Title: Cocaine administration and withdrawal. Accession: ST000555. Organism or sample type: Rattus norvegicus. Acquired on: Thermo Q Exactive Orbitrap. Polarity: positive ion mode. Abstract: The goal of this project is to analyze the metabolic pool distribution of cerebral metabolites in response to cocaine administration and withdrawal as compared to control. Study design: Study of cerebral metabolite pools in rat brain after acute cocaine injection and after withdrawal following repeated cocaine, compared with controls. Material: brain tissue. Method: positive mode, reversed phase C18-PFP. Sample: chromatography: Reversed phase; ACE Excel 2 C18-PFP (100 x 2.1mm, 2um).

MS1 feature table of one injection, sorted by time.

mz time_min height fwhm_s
931.7 0.63 4.3e4 3
935.7 0.63 4.2e4 3
978.4 0.63 4.2e4 4
716.0 0.63 4.1e4 3
812.0 0.63 4.0e4 2
826.1 0.63 4.0e4 4
696.6 0.63 3.9e4 4
608.1 0.63 3.8e4 4
592.2 0.63 3.8e4 3
896.1 0.63 3.7e4 3
637.5 0.63 3.7e4 2
711.7 0.63 3.7e4 3
998.5 0.63 3.6e4 3
750.6 0.63 3.4e4 5
776.6 0.63 3.4e4 3
695.6 0.63 3.3e4 3
697.9 0.63 3.3e4 2
550.0 0.63 3.2e4 5
885.4 0.63 3.0e4 5
482.8 0.63 2.9e4 2
789.2 0.63 2.9e4 2
709.3 0.63 2.7e4 3
876.1 0.63 2.6e4 1
713.5 0.64 7.5e4 2
449.6 0.64 7.1e4 1
231.0 0.64 6.7e4 1
267.1 0.64 6.5e4 1
918.8 0.64 6.4e4 2
201.1 0.64 6.3e4 2
139.0 0.64 6.3e4 3
938.2 0.64 6.2e4 3
888.8 0.64 6.0e4 2
497.8 0.64 5.5e4 3
981.4 0.64 5.4e4 3
481.9 0.64 5.3e4 2
942.6 0.64 5.1e4 4
954.5 0.64 5.0e4 2
665.6 0.64 4.9e4 3
660.2 0.64 4.9e4 2
613.7 0.64 4.8e4 5
